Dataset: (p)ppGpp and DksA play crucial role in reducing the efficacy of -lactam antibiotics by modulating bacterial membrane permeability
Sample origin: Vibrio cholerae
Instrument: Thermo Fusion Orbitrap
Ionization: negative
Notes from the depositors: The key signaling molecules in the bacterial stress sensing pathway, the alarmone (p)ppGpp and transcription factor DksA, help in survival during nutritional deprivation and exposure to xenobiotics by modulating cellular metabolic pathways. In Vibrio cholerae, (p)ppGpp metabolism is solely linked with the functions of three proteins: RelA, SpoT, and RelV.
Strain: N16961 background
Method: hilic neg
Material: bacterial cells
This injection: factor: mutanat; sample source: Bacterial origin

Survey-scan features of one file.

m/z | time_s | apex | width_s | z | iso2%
323.1689 | 1165 | 7.0e3 | 7 | - | -
241.2174 | 1167 | 3.5e4 | 12 | 1 | -
293.1797 | 1167 | 3.2e4 | 7 | - | -
160.9113 | 1167 | 2.6e4 | 76 | - | -
267.2332 | 1167 | 1.5e4 | 11 | - | -
113.0242 | 1167 | 8.8e3 | 432 | - | -
229.0018 | 1167 | 8.6e3 | 106 | - | -
385.1015 | 1167 | 7.3e3 | 7 | - | -
271.2280 | 1167 | 6.8e3 | 21 | - | -
129.0192 | 1167 | 6.1e3 | 41 | - | -
270.2158 | 1167 | 5.0e3 | 92 | - | -
426.8007 | 1167 | 4.7e3 | 21 | - | -
134.8945 | 1169 | 3.8e4 | 44 | - | -
92.0252 | 1169 | 1.0e4 | 110 | - | -
337.2058 | 1169 | 8.7e3 | 9 | - | -
240.9164 | 1169 | 8.5e3 | 111 | - | -
269.2488 | 1171 | 4.5e4 | 12 | 1 | -
222.9681 | 1171 | 1.5e4 | 92 | - | -
114.9361 | 1171 | 6.6e3 | 37 | - | -
107.0249 | 1171 | 6.4e3 | 58 | - | -
123.0198 | 1171 | 5.3e3 | 32 | - | -
94.0296 | 1171 | 5.2e3 | 312 | - | -
410.8261 | 1171 | 4.6e3 | 23 | - | -
83.0249 | 1172 | 4.4e4 | 30 | - | -
328.1687 | 1172 | 2.5e4 | 11 | - | -
167.9832 | 1172 | 1.6e4 | 132 | - | -
97.0405 | 1172 | 1.1e4 | 34 | - | -
95.0249 | 1172 | 1.1e4 | 578 | - | -
244.9612 | 1172 | 1.0e4 | 92 | - | -
156.0012 | 1172 | 9.0e3 | 154 | - | -
221.1548 | 1172 | 8.8e3 | 18 | - | -
110.0358 | 1172 | 8.8e3 | 53 | - | -
136.0515 | 1172 | 8.8e3 | 21 | - | -
86.0245 | 1172 | 8.4e3 | 30 | - | -
122.0358 | 1172 | 7.8e3 | 39 | - | -
82.0296 | 1172 | 6.7e3 | 50 | - | -
148.0515 | 1172 | 6.1e3 | 41 | - | -
221.9707 | 1172 | 5.2e3 | 39 | - | -
280.9380 | 1172 | 4.7e3 | 16 | - | -
220.9710 | 1174 | 3.7e4 | 243 | - | -
234.1501 | 1174 | 3.3e4 | 11 | - | -
352.2132 | 1174 | 2.9e4 | 16 | 1 | -
171.0674 | 1174 | 7.9e3 | 14 | - | -
362.9381 | 1174 | 7.4e3 | 143 | - | -
120.0565 | 1174 | 7.3e3 | 43 | - | -
194.9059 | 1174 | 7.3e3 | 30 | - | -
134.0358 | 1174 | 7.1e3 | 44 | - | -
154.9472 | 1174 | 7.0e3 | 83 | - | -
108.0201 | 1174 | 6.9e3 | 60 | - | -
330.1658 | 1174 | 6.6e3 | 16 | - | -
235.1215 | 1174 | 6.1e3 | 14 | - | -
309.2802 | 1174 | 5.9e3 | 9 | - | -
139.0512 | 1174 | 5.8e3 | 46 | - | -
105.0456 | 1174 | 5.6e3 | 20 | - | -
297.2801 | 1174 | 5.4e3 | 12 | - | -
99.0198 | 1174 | 5.1e3 | 71 | - | -
109.0406 | 1176 | 3.0e4 | 50 | - | -
224.1657 | 1176 | 2.5e4 | 83 | - | -
91.0300 | 1176 | 2.2e4 | 69 | - | -
118.0409 | 1176 | 1.2e4 | 34 | - | -
337.3117 | 1176 | 1.2e4 | 7 | - | -
157.0519 | 1176 | 1.1e4 | 25 | - | -
311.2958 | 1176 | 1.0e4 | 14 | - | -
136.9910 | 1176 | 8.3e3 | 115 | - | -
460.9153 | 1176 | 7.8e3 | 133 | - | -
292.1921 | 1176 | 6.9e3 | 9 | - | -
142.0409 | 1176 | 5.5e3 | 16 | - | -
121.0405 | 1176 | 4.7e3 | 32 | - | -
144.0566 | 1176 | 4.6e3 | 21 | - | -
172.9578 | 1178 | 3.3e4 | 480 | - | -
467.2443 | 1178 | 1.6e4 | 9 | - | -
123.0562 | 1178 | 8.5e3 | 43 | - | -
130.0409 | 1178 | 8.1e3 | 37 | - | -
206.1550 | 1178 | 6.0e3 | 11 | - | -
132.0201 | 1178 | 4.9e3 | 39 | - | -
168.9805 | 1179 | 1.2e4 | 87 | - | -
414.3592 | 1179 | 1.2e4 | 11 | - | -
148.0259 | 1179 | 8.6e3 | 34 | - | -
144.0453 | 1179 | 7.2e3 | 23 | - | -
324.9821 | 1179 | 6.0e3 | 58 | - | -
404.9525 | 1179 | 5.2e3 | 25 | - | -
134.8945 | 1181 | 5.5e4 | 16 | - | -
406.9496 | 1181 | 1.0e4 | 18 | - | -
348.9254 | 1181 | 1.0e4 | 12 | - | -
380.8895 | 1181 | 1.0e4 | 21 | - | -
172.0628 | 1181 | 9.1e3 | 25 | - | -
171.0675 | 1181 | 8.9e3 | 9 | - | -
136.0402 | 1181 | 7.5e3 | 368 | - | -
414.8505 | 1181 | 7.3e3 | 27 | - | -
420.9654 | 1181 | 6.5e3 | 16 | - | -
374.9855 | 1181 | 6.3e3 | 14 | - | -
442.9075 | 1181 | 5.7e3 | 11 | - | -
470.7899 | 1181 | 5.5e3 | 57 | - | -
440.9106 | 1181 | 5.1e3 | 12 | - | -
410.9436 | 1181 | 5.0e3 | 11 | - | -
422.9612 | 1181 | 4.9e3 | 41 | - | -
106.0409 | 1183 | 2.9e4 | 41 | - | -
123.9019 | 1183 | 2.2e4 | 35 | - | -
416.8479 | 1183 | 6.5e3 | 11 | - | -
344.9313 | 1183 | 5.7e3 | 30 | - | -
189.0894 | 1183 | 5.6e3 | 57 | - | -
251.1484 | 1183 | 5.3e3 | 12 | - | -
116.9723 | 1185 | 4.9e4 | 19 | - | -
459.3272 | 1185 | 1.7e4 | 16 | 1 | -
125.9001 | 1186 | 8.7e3 | 55 | - | -
232.9792 | 1186 | 8.4e3 | 103 | - | -
125.8989 | 1186 | 5.5e3 | 64 | - | -
384.8836 | 1186 | 4.8e3 | 20 | - | -
116.0252 | 1186 | 4.6e3 | 27 | - | -
134.0471 | 1188 | 3.1e4 | 28 | - | -
688.4928 | 1188 | 6.4e3 | 27 | - | -
409.3115 | 1188 | 6.2e3 | 16 | - | -
588.7513 | 1188 | 5.5e3 | 128 | - | -
124.0515 | 1188 | 5.3e3 | 50 | - | -
514.8185 | 1188 | 5.0e3 | 78 | - | -
519.3482 | 1190 | 8.4e3 | 18 | - | -
436.8706 | 1190 | 6.8e3 | 58 | - | -
336.8880 | 1190 | 5.4e3 | 69 | - | -
468.7922 | 1192 | 7.8e3 | 89 | - | -
624.7459 | 1192 | 5.2e3 | 30 | - | -
196.9943 | 1194 | 1.4e4 | 76 | - | -
164.0208 | 1194 | 7.5e3 | 82 | - | -
448.8468 | 1194 | 7.4e3 | 83 | - | -
171.0674 | 1194 | 5.6e3 | 9 | - | -
352.9194 | 1194 | 5.5e3 | 34 | - | -
169.0869 | 1194 | 4.6e3 | 34 | - | -
293.0032 | 1195 | 5.7e3 | 41 | - | -
222.8270 | 1195 | 4.7e3 | 7 | - | -
160.9493 | 1197 | 2.2e4 | 89 | - | -
394.8595 | 1197 | 1.3e4 | 62 | - | -
434.7947 | 1197 | 6.1e3 | 28 | - | -
622.7501 | 1197 | 4.6e3 | 44 | - | -
408.8284 | 1199 | 1.0e4 | 76 | - | -
132.0566 | 1199 | 7.0e3 | 43 | - | -
157.0519 | 1199 | 5.2e3 | 35 | - | -
252.8926 | 1201 | 3.4e4 | 82 | - | -
99.0062 | 1201 | 3.1e4 | 96 | - | -
180.8400 | 1201 | 6.3e3 | 112 | - | -
354.8411 | 1201 | 5.8e3 | 67 | - | -
171.0674 | 1201 | 5.6e3 | 30 | - | -
134.8659 | 1201 | 4.8e3 | 16 | - | -
262.9553 | 1201 | 4.7e3 | 39 | - | -
326.8252 | 1202 | 2.4e4 | 103 | - | -
296.8825 | 1202 | 2.1e4 | 83 | - | -
408.7710 | 1202 | 1.5e4 | 82 | - | -
416.8414 | 1202 | 8.5e3 | 58 | - | -
484.8419 | 1202 | 4.6e3 | 25 | - | -
428.7917 | 1204 | 9.1e3 | 96 | - | -
336.8365 | 1204 | 6.6e3 | 71 | - | -
442.7685 | 1206 | 1.3e4 | 124 | - | -
378.2280 | 1206 | 1.2e4 | 44 | - | -
394.7946 | 1206 | 5.9e3 | 71 | - | -
100.9855 | 1206 | 5.4e3 | 35 | - | -
518.6805 | 1206 | 5.3e3 | 18 | - | -
540.7456 | 1208 | 8.6e3 | 62 | - | -
542.7431 | 1208 | 8.5e3 | 90 | - | -
432.8728 | 1208 | 8.2e3 | 66 | - | -
312.8488 | 1208 | 8.2e3 | 87 | - | -
544.7224 | 1208 | 7.1e3 | 25 | - | -
458.7998 | 1208 | 6.5e3 | 131 | - | -
522.7794 | 1208 | 6.3e3 | 85 | - | -
298.8806 | 1208 | 6.2e3 | 92 | - | -
214.8713 | 1208 | 5.9e3 | 92 | - | -
444.8231 | 1208 | 5.7e3 | 71 | - | -
564.7068 | 1210 | 7.4e3 | 62 | - | -
506.8054 | 1210 | 6.5e3 | 96 | - | -
78.9187 | 1210 | 6.4e3 | 126 | - | -
434.8649 | 1210 | 5.1e3 | 12 | - | -
155.0713 | 1210 | 4.8e3 | 30 | - | -
270.8588 | 1211 | 4.2e4 | 753 | - | -
136.8916 | 1211 | 2.3e4 | 115 | - | -
236.9186 | 1211 | 1.9e4 | 83 | - | -
410.7686 | 1211 | 9.8e3 | 55 | - | -
566.7695 | 1211 | 6.3e3 | 64 | - | -
492.7716 | 1211 | 5.5e3 | 55 | - | -
378.8856 | 1211 | 5.4e3 | 96 | - | -
211.1340 | 1211 | 4.9e3 | 57 | - | -
238.9108 | 1211 | 4.8e3 | 37 | - | -
132.0202 | 1211 | 4.7e3 | 34 | - | -
432.8155 | 1213 | 1.0e4 | 74 | - | -
498.7349 | 1213 | 7.0e3 | 87 | - | -
133.9496 | 1213 | 5.8e3 | 28 | - | -
163.0400 | 1213 | 5.7e3 | 32 | - | -
120.0565 | 1213 | 5.6e3 | 21 | - | -
108.0214 | 1213 | 5.3e3 | 60 | - | -
136.9414 | 1213 | 5.2e3 | 74 | - | -
530.7926 | 1213 | 5.2e3 | 71 | - | -
508.7274 | 1213 | 4.7e3 | 25 | - | -
254.8907 | 1215 | 9.1e3 | 48 | - | -
482.7036 | 1215 | 8.3e3 | 92 | - | -
230.9235 | 1215 | 7.8e3 | 136 | - | -
460.7972 | 1215 | 7.0e3 | 89 | - | -
426.8006 | 1215 | 6.7e3 | 66 | - | -
542.7250 | 1215 | 5.9e3 | 53 | - | -
352.8677 | 1215 | 5.5e3 | 266 | - | -
392.7971 | 1217 | 7.3e3 | 74 | - | -
604.7251 | 1217 | 6.8e3 | 57 | - | -
526.7690 | 1217 | 6.5e3 | 105 | - | -
80.9166 | 1217 | 6.1e3 | 183 | - | -
530.8500 | 1217 | 4.5e3 | 18 | - | -
158.9700 | 1218 | 5.4e4 | 78 | - | -
111.0198 | 1218 | 4.9e4 | 48 | - | -
360.3122 | 1218 | 3.9e4 | 9 | 1 | -
334.8384 | 1218 | 2.2e4 | 92 | - | -
272.8562 | 1218 | 2.0e4 | 113 | - | -
350.8697 | 1218 | 1.5e4 | 110 | - | -
346.2965 | 1218 | 1.1e4 | 7 | - | -
142.9960 | 1218 | 8.3e3 | 41 | - | -
372.7944 | 1218 | 5.7e3 | 82 | - | -
212.8741 | 1220 | 1.6e4 | 85 | - | -
135.8946 | 1220 | 9.7e3 | 108 | - | -
127.0763 | 1220 | 5.1e3 | 12 | - | -
227.9829 | 1220 | 4.9e3 | 16 | - | -
225.1861 | 1220 | 4.8e3 | 60 | - | -
490.7741 | 1222 | 9.0e3 | 53 | - | -
484.7585 | 1222 | 5.9e3 | 60 | - | -
94.9804 | 1224 | 2.3e4 | 115 | - | -
346.7887 | 1224 | 2.3e4 | 117 | - | -
328.8228 | 1224 | 1.5e4 | 87 | - | -
482.7609 | 1224 | 7.1e3 | 64 | - | -
582.6783 | 1224 | 5.8e3 | 78 | - | -
544.7405 | 1224 | 5.2e3 | 18 | - | -
116.9782 | 1224 | 4.7e3 | 37 | - | -
424.8023 | 1225 | 1.2e4 | 85 | - | -
468.7271 | 1225 | 6.1e3 | 82 | - | -
520.6777 | 1225 | 5.9e3 | 113 | - | -
410.8263 | 1225 | 5.4e3 | 50 | - | -
332.8122 | 1225 | 4.6e3 | 43 | - | -
310.8513 | 1227 | 1.7e4 | 97 | - | -
426.7939 | 1227 | 9.6e3 | 74 | - | -
396.8387 | 1227 | 7.8e3 | 55 | - | -
160.9681 | 1227 | 5.4e3 | 69 | - | -
230.8403 | 1229 | 1.9e4 | 99 | - | -
318.8644 | 1229 | 1.1e4 | 80 | - | -
384.7839 | 1229 | 1.0e4 | 78 | - | -
506.7480 | 1229 | 9.6e3 | 80 | - | -
508.7456 | 1229 | 5.9e3 | 94 | - | -
114.9801 | 1231 | 5.2e4 | 90 | - | -
159.9652 | 1231 | 2.0e4 | 105 | - | -
328.8174 | 1231 | 1.5e4 | 121 | - | -
294.8199 | 1231 | 1.0e4 | 76 | - | -
542.6598 | 1231 | 7.1e3 | 80 | - | -
118.9181 | 1231 | 6.9e3 | 92 | - | -
320.8042 | 1231 | 6.8e3 | 99 | - | -
336.8177 | 1231 | 5.8e3 | 60 | - | -
544.7225 | 1231 | 5.4e3 | 46 | - | -
116.9594 | 1233 | 1.5e4 | 82 | - | -
312.7915 | 1233 | 9.9e3 | 78 | - | -
372.8126 | 1233 | 9.8e3 | 83 | - | -
404.7536 | 1233 | 4.6e3 | 28 | - | -
272.8381 | 1234 | 1.9e4 | 87 | - | -
370.8150 | 1234 | 1.6e4 | 90 | - | -
169.8771 | 1234 | 1.3e4 | 46 | - | -
238.8594 | 1234 | 1.1e4 | 76 | - | -
157.0519 | 1234 | 6.4e3 | 119 | - | -
344.9312 | 1234 | 4.5e3 | 25 | - | -
436.6694 | 1234 | 4.5e3 | 11 | - | -
134.9255 | 1236 | 3.8e4 | 64 | - | -
310.7939 | 1236 | 1.8e4 | 87 | - | -
220.8873 | 1236 | 1.4e4 | 89 | - | -
518.6983 | 1236 | 9.0e3 | 92 | - | -
386.7814 | 1236 | 7.5e3 | 92 | - | -
108.0215 | 1236 | 6.6e3 | 46 | - | -
566.7043 | 1236 | 6.4e3 | 87 | - | -
452.6435 | 1236 | 4.7e3 | 20 | - | -
236.8613 | 1238 | 4.0e4 | 89 | - | -
161.9445 | 1238 | 1.4e4 | 128 | - | -
444.7659 | 1238 | 1.3e4 | 126 | - | -
402.7559 | 1238 | 1.1e4 | 73 | - | -
117.9546 | 1238 | 9.6e3 | 133 | - | -
348.7863 | 1238 | 8.4e3 | 103 | - | -
436.7526 | 1238 | 6.8e3 | 137 | - | -
127.0763 | 1238 | 5.7e3 | 96 | - | -
438.7500 | 1238 | 4.8e3 | 21 | - | -
136.9225 | 1240 | 1.5e4 | 108 | - | -
232.8374 | 1240 | 1.3e4 | 110 | - | -
516.7010 | 1240 | 6.5e3 | 103 | - | -
88.0038 | 1240 | 5.8e3 | 35 | - | -
500.7300 | 1240 | 5.3e3 | 60 | - | -
302.7807 | 1241 | 1.8e4 | 94 | - | -
230.8453 | 1241 | 1.3e4 | 101 | - | -
264.8429 | 1241 | 9.1e3 | 183 | - | -
384.7265 | 1241 | 6.9e3 | 105 | - | -
375.2485 | 1241 | 6.3e3 | 62 | - | -
580.6807 | 1241 | 5.8e3 | 69 | - | -
582.7355 | 1241 | 4.9e3 | 16 | - | -
330.8147 | 1243 | 1.2e4 | 119 | - | -
212.9573 | 1243 | 8.1e3 | 80 | - | -
446.7634 | 1243 | 6.1e3 | 62 | - | -
422.7007 | 1243 | 5.1e3 | 34 | - | -
614.6780 | 1243 | 4.6e3 | 11 | - | -
556.6937 | 1243 | 4.5e3 | 44 | - | -
92.9278 | 1245 | 3.8e4 | 46 | - | -
90.9357 | 1245 | 2.2e4 | 101 | - | -
524.7716 | 1245 | 7.3e3 | 82 | - | -
386.7239 | 1245 | 6.0e3 | 96 | - | -
460.7974 | 1245 | 5.0e3 | 11 | - | -
430.7893 | 1245 | 4.6e3 | 74 | - | -
228.8481 | 1247 | 3.8e4 | 99 | - | -
402.7495 | 1247 | 7.6e3 | 108 | - | -
558.6908 | 1247 | 5.2e3 | 39 | - | -
540.6625 | 1247 | 4.8e3 | 53 | - | -
348.7680 | 1249 | 1.1e4 | 62 | - | -
502.7244 | 1249 | 6.9e3 | 131 | - | -
458.7165 | 1249 | 6.2e3 | 83 | - | -
362.7368 | 1249 | 5.4e3 | 87 | - | -
444.6825 | 1249 | 5.1e3 | 27 | - | -
98.9667 | 1250 | 5.7e4 | 165 | - | -
246.8142 | 1250 | 4.1e4 | 122 | - | -
248.8114 | 1250 | 3.0e4 | 115 | - | -
404.7469 | 1250 | 1.1e4 | 55 | - | -
286.8069 | 1250 | 1.1e4 | 108 | - | -
484.7011 | 1250 | 7.4e3 | 83 | - | -
444.7478 | 1250 | 6.8e3 | 87 | - | -
466.7295 | 1250 | 6.5e3 | 82 | - | -
574.6625 | 1250 | 6.5e3 | 25 | - | -
136.9414 | 1250 | 5.1e3 | 34 | - | -
572.6681 | 1250 | 5.1e3 | 25 | - | -
93.0092 | 1250 | 4.9e3 | 50 | - | -
92.9278 | 1252 | 4.5e4 | 7 | - | -
306.7702 | 1252 | 1.5e4 | 103 | - | -
92.9327 | 1252 | 7.4e3 | 113 | - | -
520.6959 | 1252 | 6.7e3 | 53 | - | -
159.1026 | 1252 | 4.5e3 | 25 | - | -
344.7913 | 1254 | 2.6e4 | 129 | - | -
304.7781 | 1254 | 1.5e4 | 87 | - | -
446.7451 | 1254 | 5.4e3 | 62 | - | -
306.7756 | 1254 | 5.1e3 | 53 | - | -
134.9255 | 1256 | 4.2e4 | 73 | - | -
346.7706 | 1256 | 1.3e4 | 87 | - | -
288.8041 | 1256 | 8.4e3 | 101 | - | -
504.7218 | 1256 | 5.5e3 | 55 | - | -
370.9914 | 1256 | 5.0e3 | 23 | - | -
576.6580 | 1256 | 4.9e3 | 76 | - | -
148.0614 | 1256 | 4.5e3 | 20 | - | -
418.7240 | 1257 | 1.4e4 | 92 | - | -
400.7578 | 1257 | 1.2e4 | 85 | - | -
134.9444 | 1257 | 6.9e3 | 35 | - | -
458.6591 | 1257 | 5.4e3 | 62 | - | -
556.6361 | 1257 | 5.3e3 | 16 | - | -
518.6153 | 1257 | 4.6e3 | 18 | - | -
304.7729 | 1259 | 1.2e4 | 117 | - | -
378.7110 | 1259 | 7.2e3 | 131 | - | -
434.7553 | 1259 | 6.4e3 | 133 | - | -
450.6459 | 1259 | 5.4e3 | 64 | - | -
394.7369 | 1261 | 5.8e3 | 113 | - | -
594.6287 | 1261 | 4.8e3 | 35 | - | -
460.7139 | 1263 | 6.0e3 | 96 | - | -
246.8717 | 1263 | 5.5e3 | 30 | - | -
375.2485 | 1263 | 5.2e3 | 41 | - | -
219.1755 | 1263 | 4.9e3 | 44 | - | -
406.7446 | 1264 | 7.0e3 | 69 | - | -
578.6546 | 1264 | 5.7e3 | 20 | - | -
594.6114 | 1264 | 5.6e3 | 16 | - | -
274.8355 | 1266 | 9.2e3 | 98 | - | -
250.8090 | 1266 | 8.9e3 | 80 | - | -
558.6336 | 1266 | 6.3e3 | 82 | - | -
460.6566 | 1266 | 6.2e3 | 121 | - | -
101.9807 | 1266 | 4.7e3 | 18 | - | -
422.7188 | 1268 | 8.9e3 | 108 | - | -
378.7053 | 1268 | 6.2e3 | 94 | - | -
668.4779 | 1268 | 5.8e3 | 69 | - | -
476.6861 | 1268 | 5.5e3 | 105 | - | -
238.9941 | 1268 | 4.9e3 | 12 | - | -
111.0198 | 1270 | 4.1e4 | 34 | - | -
376.6843 | 1270 | 5.6e3 | 73 | - | -
692.5223 | 1270 | 5.3e3 | 16 | - | -
534.6461 | 1270 | 5.2e3 | 78 | - | -
360.7394 | 1270 | 5.1e3 | 44 | - | -
498.6305 | 1270 | 4.5e3 | 73 | - | -
420.7213 | 1272 | 1.8e4 | 115 | - | -
494.6538 | 1272 | 1.1e4 | 89 | - | -
684.4519 | 1272 | 4.7e3 | 46 | - | -
478.6796 | 1273 | 9.8e3 | 44 | - | -
400.6715 | 1273 | 5.6e3 | 53 | - | -
498.6488 | 1273 | 4.5e3 | 57 | - | -
144.1109 | 1275 | 5.7e4 | 117 | - | -
94.9249 | 1275 | 4.5e4 | 41 | - | -
394.6795 | 1275 | 1.3e4 | 83 | - | -
420.7787 | 1275 | 6.7e3 | 122 | - | -
139.9754 | 1275 | 6.1e3 | 53 | - | -
119.0249 | 1275 | 5.3e3 | 25 | - | -
306.8534 | 1275 | 4.7e3 | 51 | - | -
308.7675 | 1277 | 6.4e3 | 92 | - | -
544.5993 | 1277 | 5.1e3 | 27 | - | -
135.9208 | 1279 | 5.6e4 | 55 | - | -
414.8504 | 1279 | 4.9e3 | 69 | - | -
74.9617 | 1280 | 6.4e3 | 131 | - | -
592.6311 | 1280 | 5.9e3 | 25 | - | -
110.0246 | 1280 | 5.8e3 | 50 | - | -
326.7390 | 1280 | 4.7e3 | 34 | - | -
322.7441 | 1282 | 3.3e4 | 105 | - | -
588.5251 | 1282 | 4.9e3 | 16 | - | -
320.7469 | 1284 | 2.6e4 | 103 | - | -
470.6093 | 1284 | 1.5e4 | 105 | - | -
474.6905 | 1284 | 6.8e3 | 108 | - | -
480.6772 | 1284 | 6.4e3 | 119 | - | -
264.9137 | 1284 | 5.0e3 | 39 | - | -
594.6286 | 1284 | 4.6e3 | 16 | - | -
324.7415 | 1286 | 1.5e4 | 90 | - | -
